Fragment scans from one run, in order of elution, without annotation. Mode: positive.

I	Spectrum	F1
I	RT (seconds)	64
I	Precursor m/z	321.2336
peak,m/z,abundance (%)
1,275.924,6
2,273.918,5
3,258.997,6
4,245.126,5
5,244.124,6
6,243.080,5
7,242.984,9
8,240.988,68
9,217.070,5
10,196.102,5
11,182.982,5
12,180.985,36
13,178.943,5
14,164.968,17
15,163.981,7
16,162.974,100
17,134.976,9
18,125.988,6
19,119.083,5
20,116.968,5
21,105.119,6
22,84.957,5
END

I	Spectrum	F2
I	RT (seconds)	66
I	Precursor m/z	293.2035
peak,m/z,abundance (%)
1,291.194,55
2,291.163,28
3,274.890,23
4,274.218,50
5,273.214,41
6,236.981,25
7,225.065,24
8,217.986,30
9,215.110,26
10,214.946,42
11,214.156,25
12,213.005,27
13,196.068,34
14,176.999,29
15,175.963,22
16,162.138,32
17,160.132,100
18,159.996,26
19,150.913,24
20,140.109,57
21,139.002,26
22,137.094,26
END

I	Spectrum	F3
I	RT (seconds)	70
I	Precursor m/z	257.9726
peak,m/z,abundance (%)
1,253.069,9
2,234.961,7
3,221.088,7
4,198.915,6
5,197.970,8
6,196.957,10
7,194.977,7
8,189.172,9
9,187.067,6
10,181.964,7
11,181.122,15
12,181.079,7
13,180.988,9
14,179.950,7
15,178.945,100
16,152.957,7
17,149.093,8
18,135.960,7
19,135.895,8
20,134.955,69
21,120.942,7
22,95.081,8
END

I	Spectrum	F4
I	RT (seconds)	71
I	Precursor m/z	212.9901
peak,m/z,abundance (%)
1,211.205,5
2,211.148,5
3,177.009,7
4,176.009,23
5,168.993,5
6,155.106,7
7,151.063,7
8,147.009,8
9,146.006,58
10,137.996,10
11,137.001,100
12,136.060,6
13,135.054,8
14,134.980,14
15,134.052,4
16,132.046,7
17,126.987,7
18,117.007,7
19,116.004,20
20,106.999,29
21,97.993,20
22,95.089,6
END

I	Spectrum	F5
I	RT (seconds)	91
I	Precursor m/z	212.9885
peak,m/z,abundance (%)
1,211.095,9
2,181.079,6
3,177.004,5
4,176.008,33
5,170.983,5
6,158.014,5
7,153.058,5
8,151.128,6
9,146.005,81
10,138.001,8
11,137.097,5
12,137.001,100
13,136.822,4
14,135.050,7
15,125.009,5
16,123.116,8
17,117.007,5
18,116.005,18
19,107.996,5
20,107.000,21
21,97.992,23
22,66.017,5
END

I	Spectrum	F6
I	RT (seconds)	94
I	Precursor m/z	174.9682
peak,m/z,abundance (%)
1,158.968,6
2,158.116,6
3,156.961,6
4,156.148,5
5,147.003,11
6,146.006,54
7,139.947,6
8,138.951,5
9,137.998,23
10,137.001,70
11,134.982,7
12,134.941,6
13,117.005,11
14,116.005,54
15,108.995,7
16,107.996,8
17,106.999,100
18,105.980,6
19,99.985,5
20,98.989,12
21,97.993,65
22,87.915,6
END

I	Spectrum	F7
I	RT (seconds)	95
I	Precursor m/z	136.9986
peak,m/z,abundance (%)
1,134.943,5
2,125.009,13
3,124.004,6
4,121.975,6
5,121.036,7
6,119.918,5
7,118.917,6
8,116.004,53
9,108.992,6
10,108.000,7
11,106.999,100
12,105.978,14
13,98.988,7
14,98.020,6
15,97.994,46
16,90.981,7
END

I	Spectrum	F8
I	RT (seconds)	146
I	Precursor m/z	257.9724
peak,m/z,abundance (%)
1,256.264,22
2,255.192,10
3,230.145,10
4,218.945,9
5,215.952,12
6,205.098,10
7,203.122,12
8,198.955,10
9,197.968,18
10,195.916,11
11,179.964,38
12,178.946,100
13,177.950,11
14,162.976,10
15,150.945,10
16,137.958,12
17,135.932,10
18,134.955,31
19,118.094,11
20,115.086,10
21,111.078,10
22,100.078,12
END

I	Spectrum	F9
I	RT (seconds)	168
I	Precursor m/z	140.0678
peak,m/z,abundance (%)
1,140.071,69
2,138.055,14
3,137.090,7
4,132.997,9
5,125.032,7
6,125.013,7
7,122.058,69
8,121.039,9
9,119.018,7
10,116.005,65
11,115.078,7
12,114.123,9
13,112.073,16
14,108.990,9
15,108.000,8
16,107.019,7
17,106.999,100
18,105.034,7
19,99.010,7
20,98.992,7
21,97.993,74
22,94.061,7
END

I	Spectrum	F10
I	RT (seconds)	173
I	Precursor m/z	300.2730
peak,m/z,abundance (%)
1,298.163,56
2,291.802,48
3,291.761,46
4,284.790,48
5,268.138,45
6,265.187,45
7,256.095,50
8,246.115,50
9,239.239,47
10,223.127,50
11,221.950,48
12,219.063,51
13,217.998,51
14,207.175,68
15,165.168,49
16,164.072,44
17,162.977,47
18,159.114,47
19,140.143,100
20,132.900,53
21,123.116,46
22,114.969,50
END

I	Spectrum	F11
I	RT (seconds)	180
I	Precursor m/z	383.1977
peak,m/z,abundance (%)
1,381.224,36
2,381.186,100
3,380.183,18
4,366.221,26
5,365.197,63
6,363.179,60
7,348.187,38
8,347.181,18
9,338.164,48
10,337.161,100
11,319.166,20
12,308.153,19
13,307.150,27
14,257.074,20
15,251.125,23
16,224.103,40
17,223.096,96
18,206.918,16
19,197.098,16
20,193.084,21
21,181.088,23
22,144.079,15
END

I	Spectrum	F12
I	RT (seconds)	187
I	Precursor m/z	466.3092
peak,m/z,abundance (%)
1,449.310,6
2,448.304,13
3,432.302,3
4,431.298,19
5,430.295,61
6,414.289,5
7,413.289,22
8,412.285,100
9,338.255,6
10,337.253,19
11,320.249,2
12,319.240,6
13,295.240,2
14,227.181,3
15,225.165,2
16,215.178,2
17,213.163,2
18,209.132,3
19,199.150,3
20,185.131,3
21,159.117,4
22,157.101,3
END

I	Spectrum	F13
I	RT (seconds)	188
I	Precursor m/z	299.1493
peak,m/z,abundance (%)
1,297.179,43
2,283.207,39
3,265.178,43
4,258.115,39
5,251.170,67
6,249.156,76
7,221.113,100
8,219.099,55
9,218.162,38
10,215.934,37
11,207.096,58
12,195.094,61
13,190.084,44
14,173.137,47
15,169.130,39
16,159.079,41
17,156.069,37
18,145.098,39
19,137.095,38
20,117.069,43
21,105.070,44
22,101.000,55
END

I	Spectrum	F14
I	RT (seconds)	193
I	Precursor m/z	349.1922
peak,m/z,abundance (%)
1,347.183,100
2,331.191,14
3,315.154,19
4,313.181,13
5,311.155,10
6,311.118,7
7,297.187,10
8,295.165,10
9,279.106,7
10,273.152,10
11,270.132,8
12,261.110,7
13,251.138,10
14,240.160,7
15,229.179,7
16,229.119,7
17,222.748,8
18,221.113,7
19,213.054,7
20,161.151,7
21,153.824,8
22,145.100,15
END

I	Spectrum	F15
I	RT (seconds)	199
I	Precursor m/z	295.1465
peak,m/z,abundance (%)
1,293.244,34
2,293.210,100
3,293.169,69
4,293.135,86
5,283.127,28
6,275.199,61
7,269.107,30
8,261.110,31
9,259.167,33
10,253.183,35
11,235.004,31
12,229.092,27
13,223.066,28
14,211.011,27
15,209.110,67
16,192.106,42
17,191.104,58
18,179.071,27
19,171.079,30
20,160.131,57
21,147.116,28
22,133.070,31
END

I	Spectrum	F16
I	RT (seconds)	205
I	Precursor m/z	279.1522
peak,m/z,abundance (%)
1,277.208,12
2,277.140,45
3,239.174,12
4,235.095,20
5,227.094,14
6,221.168,12
7,204.102,12
8,203.102,100
9,193.119,36
10,184.080,13
11,180.108,12
12,168.094,12
13,162.090,13
14,159.117,20
15,141.094,12
16,137.095,24
17,137.059,23
18,134.957,12
19,133.104,13
20,131.085,12
21,117.074,13
22,101.062,12
END

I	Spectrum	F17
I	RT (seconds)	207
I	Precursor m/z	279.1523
peak,m/z,abundance (%)
1,277.141,42
2,262.189,24
3,240.984,17
4,240.157,16
5,237.108,19
6,233.065,16
7,227.046,21
8,221.120,24
9,209.050,17
10,204.108,18
11,203.104,100
12,193.118,82
13,184.842,16
14,177.135,15
15,170.055,21
16,155.033,16
17,151.001,15
18,149.095,23
19,146.042,15
20,137.061,27
21,105.075,16
22,91.092,16
END

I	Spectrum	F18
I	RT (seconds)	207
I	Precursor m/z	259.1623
peak,m/z,abundance (%)
1,241.158,42
2,217.179,25
3,213.089,25
4,199.118,29
5,198.157,28
6,197.974,27
7,197.118,100
8,193.015,29
9,187.103,24
10,185.080,24
11,181.121,72
12,179.967,25
13,179.104,55
14,162.976,33
15,155.108,86
16,152.962,24
17,147.008,24
18,138.031,28
19,135.116,28
20,109.102,62
21,107.083,24
22,105.073,32
END

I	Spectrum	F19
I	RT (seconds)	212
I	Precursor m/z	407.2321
peak,m/z,abundance (%)
1,405.223,100
2,399.167,30
3,389.237,68
4,385.135,29
5,361.180,36
6,347.126,32
7,346.202,33
8,331.198,35
9,324.189,34
10,323.177,51
11,291.194,30
12,291.052,32
13,286.149,33
14,274.069,30
15,251.824,33
16,229.156,29
17,227.074,31
18,207.009,30
19,189.092,33
20,158.084,33
21,135.086,29
22,119.054,32
END

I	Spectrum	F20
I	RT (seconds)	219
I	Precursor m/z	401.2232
peak,m/z,abundance (%)
1,399.226,6
2,385.213,6
3,372.124,6
4,343.219,6
5,342.211,39
6,341.208,100
7,322.904,6
8,314.180,6
9,308.187,6
10,303.154,6
11,277.178,6
12,249.106,6
13,247.953,6
14,244.886,6
15,229.171,6
16,212.132,5
17,201.153,6
18,175.154,6
19,174.044,6
20,173.092,6
21,163.067,6
22,137.060,6
END

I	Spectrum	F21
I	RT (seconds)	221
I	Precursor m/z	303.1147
peak,m/z,abundance (%)
1,303.119,100
2,301.214,18
3,301.171,8
4,301.138,11
5,286.196,8
6,285.218,10
7,283.212,17
8,265.198,8
9,263.174,7
10,259.212,11
11,257.114,10
12,241.156,10
13,223.941,12
14,216.109,13
15,195.122,7
16,169.086,9
17,159.118,14
18,149.133,10
19,145.098,10
20,143.085,7
21,138.143,8
22,124.992,7
END

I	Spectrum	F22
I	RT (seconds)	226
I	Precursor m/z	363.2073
peak,m/z,abundance (%)
1,361.231,97
2,361.201,100
3,361.167,38
4,347.222,42
5,319.159,42
6,315.200,39
7,311.181,45
8,302.107,36
9,287.062,45
10,285.147,70
11,281.174,41
12,271.135,38
13,267.119,62
14,237.111,38
15,207.101,55
16,199.095,39
17,196.121,38
18,169.094,38
19,162.060,37
20,150.000,37
21,147.083,43
22,127.009,41
END

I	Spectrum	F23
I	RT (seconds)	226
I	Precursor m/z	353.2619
peak,m/z,abundance (%)
1,336.260,8
2,335.256,16
3,317.247,23
4,293.212,52
5,277.212,10
6,276.204,16
7,275.201,100
8,265.219,9
9,257.191,13
10,247.207,13
11,239.180,8
12,193.120,11
13,163.114,10
14,155.107,14
15,149.134,14
16,149.096,17
17,147.115,13
18,145.101,20
19,137.094,9
20,133.101,8
21,131.086,10
22,119.085,12
END

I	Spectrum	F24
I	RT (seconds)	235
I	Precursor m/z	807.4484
peak,m/z,abundance (%)
1,439.202,6
2,438.195,22
3,437.193,51
4,435.275,4
5,419.241,4
6,418.229,16
7,417.225,100
8,409.166,4
9,394.269,4
10,393.258,15
11,358.211,5
12,357.204,22
13,340.199,4
14,339.197,5
15,291.093,3
16,283.169,8
17,283.010,4
18,271.145,3
19,243.139,5
20,173.129,3
21,155.088,3
22,135.084,3
END

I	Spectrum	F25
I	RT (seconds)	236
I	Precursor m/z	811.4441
peak,m/z,abundance (%)
1,439.194,1
2,438.198,5
3,437.194,9
4,419.234,6
5,418.230,31
6,417.291,1
7,417.226,100
8,415.213,2
9,394.268,1
10,393.256,1
11,358.210,2
12,357.206,12
13,340.198,1
14,339.194,3
15,301.226,1
16,284.169,1
17,283.163,1
18,283.127,1
19,241.156,1
20,135.116,1
END

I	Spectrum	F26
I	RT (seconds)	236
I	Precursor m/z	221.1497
peak,m/z,abundance (%)
1,219.141,40
2,213.046,39
3,195.061,38
4,185.132,39
5,185.055,48
6,182.071,44
7,170.107,39
8,163.114,51
9,161.133,95
10,160.120,39
11,139.003,45
12,138.103,38
13,134.064,43
14,131.024,44
15,130.076,69
16,127.112,44
17,124.088,47
18,123.112,49
19,123.078,100
20,122.955,38
21,121.063,53
22,73.877,38
END

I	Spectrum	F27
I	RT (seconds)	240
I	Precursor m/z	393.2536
peak,m/z,abundance (%)
1,391.247,100
2,377.229,7
3,364.247,6
4,351.216,7
5,349.238,7
6,335.214,7
7,317.214,8
8,303.124,9
9,271.194,6
10,248.134,10
11,247.131,14
12,246.123,8
13,245.108,9
14,235.128,7
15,207.142,6
16,205.086,10
17,191.069,16
18,175.150,9
19,171.126,7
20,169.089,6
21,166.059,6
22,107.085,7
END

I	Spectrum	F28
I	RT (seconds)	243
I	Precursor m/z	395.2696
peak,m/z,abundance (%)
1,393.262,100
2,393.216,11
3,392.251,4
4,349.236,6
5,347.187,8
6,339.191,7
7,336.160,6
8,333.203,5
9,321.133,5
10,319.189,9
11,317.256,6
12,317.212,8
13,304.127,5
14,299.202,5
15,289.177,5
16,274.148,4
17,272.142,4
18,254.052,7
19,235.132,5
20,215.145,5
21,185.134,7
22,133.101,10
END

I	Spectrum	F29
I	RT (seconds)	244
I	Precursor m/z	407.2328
peak,m/z,abundance (%)
1,407.237,100
2,405.226,13
3,389.230,15
4,362.215,10
5,361.199,32
6,349.205,7
7,341.170,8
8,320.195,17
9,319.194,8
10,314.084,7
11,293.133,8
12,245.125,8
13,244.205,7
14,211.061,7
15,204.116,8
16,193.128,9
17,191.068,7
18,187.114,7
19,181.122,8
20,155.083,7
21,149.093,7
22,139.003,7
END

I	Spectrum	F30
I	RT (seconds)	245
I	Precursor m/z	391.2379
peak,m/z,abundance (%)
1,389.231,40
2,353.240,39
3,341.229,31
4,321.135,42
5,303.117,100
6,295.249,31
7,285.139,33
8,285.110,34
9,247.129,47
10,245.114,39
11,235.137,52
12,231.104,40
13,225.184,32
14,214.099,32
15,206.126,36
16,194.028,34
17,191.067,55
18,165.132,32
19,165.090,38
20,155.106,30
21,149.025,34
22,106.072,33
END

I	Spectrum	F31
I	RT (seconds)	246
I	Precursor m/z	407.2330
peak,m/z,abundance (%)
1,405.232,22
2,390.232,9
3,389.231,8
4,363.193,12
5,362.203,46
6,361.199,100
7,359.216,8
8,351.216,9
9,343.189,12
10,331.188,9
11,322.206,11
12,321.199,14
13,320.196,45
14,306.177,10
15,303.193,9
16,293.174,11
17,289.180,26
18,279.092,11
19,251.098,8
20,221.116,8
21,208.148,11
22,124.050,8
END

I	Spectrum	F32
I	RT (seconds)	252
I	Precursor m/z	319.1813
peak,m/z,abundance (%)
1,317.210,55
2,317.168,85
3,303.126,70
4,301.219,55
5,299.201,40
6,287.162,49
7,249.077,33
8,242.980,34
9,241.154,36
10,240.987,73
11,217.119,60
12,210.033,33
13,197.143,47
14,176.153,34
15,173.131,33
16,171.119,44
17,169.016,57
18,162.975,100
19,161.141,34
20,135.087,33
21,121.102,36
22,119.096,40
END

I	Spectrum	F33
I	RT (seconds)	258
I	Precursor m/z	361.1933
peak,m/z,abundance (%)
1,359.218,100
2,344.234,23
3,343.228,41
4,342.219,46
5,325.037,18
6,310.136,23
7,299.980,19
8,279.211,19
9,243.133,19
10,239.094,22
11,226.954,22
12,223.244,20
13,221.120,20
14,219.097,35
15,214.996,18
16,209.134,19
17,193.159,19
18,193.103,19
19,185.134,21
20,178.089,20
21,175.114,19
22,108.968,18
END

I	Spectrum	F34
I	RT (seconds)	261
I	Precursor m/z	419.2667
peak,m/z,abundance (%)
1,417.265,100
2,417.227,65
3,416.248,91
4,376.225,52
5,359.207,53
6,359.159,52
7,358.207,76
8,357.201,50
9,343.229,50
10,325.157,49
11,307.193,78
12,288.106,51
13,281.092,51
14,278.154,60
15,272.107,59
16,242.108,50
17,216.110,65
18,215.111,56
19,197.099,63
20,149.023,84
21,144.060,57
22,141.071,51
END

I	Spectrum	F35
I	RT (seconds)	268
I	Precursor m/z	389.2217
peak,m/z,abundance (%)
1,387.236,79
2,366.838,40
3,346.137,47
4,335.290,44
5,313.162,43
6,301.143,40
7,299.139,74
8,275.201,42
9,267.250,41
10,263.168,63
11,263.087,49
12,255.198,100
13,253.967,56
14,253.121,40
15,244.143,69
16,205.119,45
17,191.103,70
18,185.121,40
19,173.077,42
20,148.052,41
21,135.085,53
22,115.071,40
END

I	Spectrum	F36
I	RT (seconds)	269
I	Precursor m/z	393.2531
peak,m/z,abundance (%)
1,391.246,100
2,391.213,39
3,390.228,20
4,359.226,18
5,353.241,17
6,349.195,15
7,347.188,18
8,347.160,25
9,318.218,14
10,316.141,16
11,311.120,17
12,308.688,17
13,307.184,17
14,296.102,17
15,288.166,27
16,277.139,15
17,270.098,16
18,211.087,17
19,193.083,25
20,150.028,14
21,149.024,14
22,125.061,14
END

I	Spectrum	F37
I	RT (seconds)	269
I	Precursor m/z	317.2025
peak,m/z,abundance (%)
1,315.098,71
2,265.227,74
3,247.131,91
4,234.121,58
5,231.088,78
6,230.079,75
7,225.042,75
8,224.067,74
9,213.173,69
10,189.183,66
11,179.114,61
12,165.130,58
13,164.086,61
14,162.974,100
15,159.120,61
16,155.084,68
17,141.090,65
18,131.085,65
19,127.113,66
20,111.078,68
21,99.089,69
22,74.064,77
END

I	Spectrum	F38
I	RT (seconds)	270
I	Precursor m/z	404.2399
peak,m/z,abundance (%)
1,404.237,41
2,389.228,38
3,371.221,38
4,361.202,100
5,349.199,27
6,344.230,64
7,343.222,38
8,320.197,42
9,318.140,33
10,305.171,36
11,265.175,27
12,264.171,99
13,263.162,71
14,262.831,32
15,259.176,27
16,256.172,29
17,225.173,29
18,221.111,48
19,208.140,27
20,191.110,26
21,153.093,32
22,50.961,28
END

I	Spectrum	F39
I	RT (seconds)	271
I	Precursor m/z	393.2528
peak,m/z,abundance (%)
1,391.244,100
2,391.210,32
3,390.227,12
4,375.212,7
5,357.196,10
6,351.854,7
7,349.144,11
8,331.197,8
9,303.116,16
10,301.182,8
11,268.025,9
12,236.250,9
13,230.118,8
14,195.022,8
15,189.125,13
16,169.037,8
17,163.114,8
18,163.075,8
19,150.059,8
20,149.974,9
21,95.050,8
22,83.065,8
END

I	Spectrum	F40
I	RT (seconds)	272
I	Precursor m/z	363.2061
peak,m/z,abundance (%)
1,361.234,27
2,361.196,100
3,347.180,15
4,317.173,34
5,301.212,22
6,292.948,15
7,286.308,22
8,284.169,15
9,277.158,15
10,276.164,23
11,263.204,17
12,262.148,15
13,261.148,19
14,236.138,15
15,221.135,18
16,221.112,16
17,220.118,17
18,203.141,21
19,171.116,16
20,143.089,22
21,141.130,14
22,119.087,19
END

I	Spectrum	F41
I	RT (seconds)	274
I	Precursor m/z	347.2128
peak,m/z,abundance (%)
1,345.203,100
2,345.168,20
3,331.133,27
4,323.164,18
5,322.195,15
6,317.153,24
7,315.202,15
8,309.140,23
9,303.153,19
10,291.194,18
11,289.179,42
12,287.244,21
13,285.177,14
14,279.153,13
15,271.151,14
16,261.145,19
17,241.127,14
18,233.155,37
19,219.042,14
20,175.112,20
21,175.077,17
22,161.096,23
END

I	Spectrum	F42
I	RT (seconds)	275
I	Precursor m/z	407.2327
peak,m/z,abundance (%)
1,405.218,18
2,404.254,13
3,390.236,20
4,389.228,33
5,363.209,12
6,362.203,34
7,361.199,61
8,349.202,14
9,339.190,24
10,333.171,10
11,331.189,17
12,305.172,11
13,293.172,9
14,266.165,11
15,265.174,21
16,264.170,100
17,263.161,56
18,235.122,9
19,221.115,21
20,216.040,9
21,163.108,9
22,149.057,13
END

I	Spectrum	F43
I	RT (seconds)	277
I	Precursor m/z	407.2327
peak,m/z,abundance (%)
1,390.223,5
2,389.224,8
3,362.199,12
4,361.197,22
5,339.190,6
6,332.194,6
7,322.160,6
8,321.177,6
9,315.167,7
10,292.166,5
11,266.170,7
12,265.170,13
13,264.169,100
14,263.162,53
15,252.121,5
16,247.131,10
17,236.177,17
18,221.111,6
19,193.117,7
20,190.016,6
21,163.107,6
22,151.073,12
END

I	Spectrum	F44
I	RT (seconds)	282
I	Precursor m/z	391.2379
peak,m/z,abundance (%)
1,389.230,100
2,375.226,9
3,374.693,8
4,355.229,9
5,331.159,8
6,327.000,9
7,317.204,18
8,315.156,8
9,305.132,10
10,295.175,8
11,279.168,8
12,277.217,14
13,263.164,13
14,261.159,8
15,259.069,8
16,246.068,7
17,206.975,12
18,199.112,7
19,191.107,10
20,147.119,9
21,135.117,12
22,95.083,7
END

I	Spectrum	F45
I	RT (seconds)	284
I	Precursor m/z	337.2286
peak,m/z,abundance (%)
1,321.176,72
2,313.235,57
3,308.266,56
4,305.211,94
5,300.170,61
6,277.182,54
7,276.207,54
8,275.199,100
9,269.109,59
10,266.083,59
11,261.114,52
12,258.275,98
13,257.985,57
14,235.166,57
15,225.086,56
16,211.113,67
17,198.209,55
18,197.081,60
19,182.964,57
20,164.940,52
21,155.103,57
22,146.064,55
END

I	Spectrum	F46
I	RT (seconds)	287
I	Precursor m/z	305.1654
peak,m/z,abundance (%)
1,303.236,62
2,303.191,86
3,303.155,100
4,285.225,51
5,278.154,54
6,267.898,59
7,263.119,73
8,249.009,66
9,248.177,61
10,247.173,94
11,238.169,53
12,234.989,55
13,229.160,81
14,227.166,67
15,227.142,89
16,206.020,57
17,185.929,53
18,165.053,78
19,163.113,85
20,145.102,98
21,123.080,65
22,92.008,53
END

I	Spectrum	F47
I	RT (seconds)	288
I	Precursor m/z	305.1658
peak,m/z,abundance (%)
1,303.229,51
2,303.135,61
3,289.184,44
4,276.021,40
5,254.190,40
6,247.174,100
7,243.177,66
8,231.134,41
9,231.016,41
10,230.155,41
11,207.136,72
12,206.020,46
13,201.166,81
14,199.115,40
15,187.110,41
16,183.989,40
17,176.037,37
18,163.144,38
19,163.070,37
20,160.128,39
21,141.144,41
22,121.097,68
END

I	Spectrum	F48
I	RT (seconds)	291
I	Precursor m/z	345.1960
peak,m/z,abundance (%)
1,343.221,100
2,343.185,59
3,297.185,20
4,285.154,15
5,284.932,20
6,270.085,16
7,267.185,16
8,245.049,17
9,243.149,15
10,242.148,20
11,231.137,15
12,221.127,18
13,220.013,18
14,218.110,15
15,210.044,17
16,197.020,18
17,191.071,19
18,185.132,26
19,175.109,19
20,171.119,19
21,154.126,17
22,91.056,18
END

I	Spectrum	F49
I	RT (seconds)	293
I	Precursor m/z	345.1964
peak,m/z,abundance (%)
1,343.270,24
2,343.227,100
3,343.188,77
4,330.030,21
5,327.184,21
6,326.867,23
7,309.223,22
8,307.185,21
9,307.043,26
10,303.156,26
11,280.229,21
12,270.923,22
13,266.181,22
14,255.094,31
15,232.940,24
16,221.117,42
17,216.104,22
18,215.189,22
19,202.162,22
20,191.134,21
21,190.085,26
22,159.119,26
END

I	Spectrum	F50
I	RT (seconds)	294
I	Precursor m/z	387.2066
peak,m/z,abundance (%)
1,385.233,68
2,384.218,52
3,356.127,38
4,339.688,38
5,326.220,36
6,313.186,36
7,310.978,36
8,309.204,100
9,292.910,40
10,291.194,35
11,255.186,34
12,249.923,33
13,244.128,34
14,232.099,38
15,220.166,33
16,205.144,35
17,194.131,35
18,191.096,32
19,183.078,34
20,176.080,34
21,173.092,32
22,101.002,38
END

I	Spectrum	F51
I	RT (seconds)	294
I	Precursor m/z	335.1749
peak,m/z,abundance (%)
1,333.270,48
2,333.239,46
3,333.206,79
4,317.258,42
5,275.200,53
6,258.279,60
7,257.978,34
8,247.028,35
9,246.155,100
10,219.181,36
11,215.192,36
12,207.139,33
13,198.111,33
14,189.030,35
15,187.117,47
16,179.143,34
17,167.141,33
18,163.159,42
19,159.122,37
20,159.079,34
21,155.084,33
22,105.067,36
END

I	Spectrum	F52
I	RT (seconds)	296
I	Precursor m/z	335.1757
peak,m/z,abundance (%)
1,333.212,28
2,291.154,9
3,278.146,13
4,275.208,14
5,275.039,9
6,273.089,8
7,263.168,11
8,247.164,33
9,246.160,100
10,245.152,8
11,216.069,8
12,209.128,9
13,205.121,15
14,200.155,10
15,197.037,8
16,159.119,8
17,151.070,9
18,149.129,9
19,147.114,9
20,138.061,9
21,135.082,10
22,109.067,8
END

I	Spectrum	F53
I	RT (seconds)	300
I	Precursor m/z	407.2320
peak,m/z,abundance (%)
1,405.259,100
2,405.219,31
3,393.275,24
4,389.226,32
5,375.246,25
6,374.237,41
7,373.234,75
8,361.196,28
9,360.145,26
10,345.243,22
11,337.201,59
12,333.201,36
13,327.238,22
14,323.180,29
15,314.219,20
16,313.214,20
17,293.181,24
18,287.203,26
19,264.169,40
20,263.162,78
21,261.117,21
22,246.157,26
END

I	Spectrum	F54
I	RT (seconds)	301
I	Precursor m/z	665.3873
peak,m/z,abundance (%)
1,647.336,8
2,628.293,7
3,580.353,10
4,356.185,15
5,355.185,100
6,354.236,8
7,349.771,8
8,347.220,8
9,345.211,8
10,342.175,8
11,337.176,11
12,301.102,7
13,285.144,7
14,269.156,8
15,268.141,16
16,227.102,10
17,226.090,7
18,225.110,8
19,217.082,8
20,195.100,7
21,171.119,8
22,131.001,8
END

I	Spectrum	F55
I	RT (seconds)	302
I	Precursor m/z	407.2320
peak,m/z,abundance (%)
1,405.259,84
2,374.246,32
3,373.236,100
4,361.193,25
5,349.189,26
6,345.236,37
7,338.204,28
8,337.197,23
9,333.199,31
10,328.248,22
11,323.183,21
12,313.211,24
13,293.169,34
14,287.970,22
15,264.169,47
16,263.165,53
17,236.101,21
18,208.154,23
19,201.130,28
20,180.082,21
21,124.046,21
22,107.088,23
END

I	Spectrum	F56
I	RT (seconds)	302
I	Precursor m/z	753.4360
peak,m/z,abundance (%)
1,445.235,6
2,444.239,14
3,443.238,51
4,431.236,6
5,399.180,5
6,384.222,13
7,383.221,47
8,337.232,7
9,337.183,5
10,336.185,6
11,335.213,12
12,335.185,20
13,334.206,35
14,333.203,100
15,323.196,8
16,246.156,35
17,245.147,5
18,207.101,9
19,205.121,11
20,177.177,6
21,171.108,6
22,165.089,8
END

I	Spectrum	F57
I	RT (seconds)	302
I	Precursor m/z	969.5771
peak,m/z,abundance (%)
1,660.385,23
2,659.382,61
3,641.373,14
4,572.335,13
5,571.328,13
6,513.285,13
7,367.181,27
8,355.185,18
9,351.180,17
10,350.172,28
11,349.167,100
12,332.161,25
13,331.157,97
14,309.139,28
15,297.138,28
16,292.127,17
17,291.127,67
18,280.133,12
19,279.126,68
20,261.116,32
21,229.075,12
22,211.062,15
END

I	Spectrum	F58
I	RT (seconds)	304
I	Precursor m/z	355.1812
peak,m/z,abundance (%)
1,353.237,51
2,325.186,87
3,313.070,32
4,297.143,34
5,277.214,47
6,276.202,34
7,275.165,37
8,274.218,36
9,268.295,36
10,268.140,100
11,267.136,36
12,242.157,34
13,233.041,34
14,229.079,94
15,227.102,68
16,217.076,62
17,215.061,34
18,188.084,36
19,186.138,42
20,185.137,35
21,136.102,41
22,97.067,45
END

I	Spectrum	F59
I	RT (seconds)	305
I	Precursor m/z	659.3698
peak,m/z,abundance (%)
1,535.286,18
2,367.179,30
3,350.166,43
4,349.170,100
5,347.218,25
6,347.131,17
7,346.209,24
8,345.200,25
9,337.226,19
10,333.165,24
11,331.158,92
12,309.139,24
13,292.131,26
14,291.126,56
15,280.102,21
16,279.125,45
17,277.112,19
18,261.114,35
19,259.087,24
20,241.071,24
21,229.075,43
22,211.063,36
END

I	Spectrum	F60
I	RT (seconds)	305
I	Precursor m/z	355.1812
peak,m/z,abundance (%)
1,337.173,100
2,326.184,42
3,325.181,95
4,319.170,36
5,297.145,38
6,288.136,44
7,286.116,36
8,285.143,44
9,277.136,37
10,276.063,39
11,275.198,44
12,273.120,44
13,270.158,67
14,268.141,56
15,261.175,61
16,229.118,99
17,229.079,78
18,202.094,35
19,185.132,37
20,169.102,42
21,159.115,35
22,146.107,35
END

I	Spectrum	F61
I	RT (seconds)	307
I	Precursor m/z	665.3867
peak,m/z,abundance (%)
1,358.206,3
2,357.204,17
3,356.188,21
4,355.187,100
5,355.141,2
6,349.165,4
7,347.223,2
8,338.180,5
9,337.267,2
10,337.174,29
11,333.203,8
12,309.143,3
13,298.148,2
14,293.213,3
15,270.160,3
16,257.113,5
17,243.052,2
18,233.113,2
19,229.080,12
20,228.107,3
21,217.081,6
22,147.116,2
END

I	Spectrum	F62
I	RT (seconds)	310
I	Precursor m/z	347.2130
peak,m/z,abundance (%)
1,345.204,100
2,331.159,67
3,309.201,39
4,309.166,28
5,291.129,27
6,289.176,46
7,281.185,26
8,281.125,28
9,269.100,29
10,263.110,32
11,245.117,27
12,245.092,32
13,229.071,53
14,214.183,26
15,211.063,91
16,195.067,26
17,193.120,26
18,193.054,30
19,191.041,29
20,181.058,46
21,161.134,26
22,143.077,28
END

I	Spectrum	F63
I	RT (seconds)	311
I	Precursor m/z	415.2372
peak,m/z,abundance (%)
1,413.303,79
2,397.310,37
3,395.293,35
4,357.288,34
5,349.169,36
6,335.214,37
7,333.204,70
8,331.157,100
9,317.182,35
10,316.195,54
11,299.119,41
12,279.213,41
13,277.206,54
14,263.202,35
15,204.074,37
16,187.117,34
17,185.140,36
18,175.112,45
19,173.095,34
20,159.115,39
21,156.099,44
22,147.117,35
END

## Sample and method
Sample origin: Cyanobacteria
Mass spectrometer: maXis
Preparation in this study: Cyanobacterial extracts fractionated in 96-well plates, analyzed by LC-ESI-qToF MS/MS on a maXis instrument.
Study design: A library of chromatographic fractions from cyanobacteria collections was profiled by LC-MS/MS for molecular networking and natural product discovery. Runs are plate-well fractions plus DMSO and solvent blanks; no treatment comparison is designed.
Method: LC-ESI-qToF MS/MS, maXis
Data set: Cyanobacteria
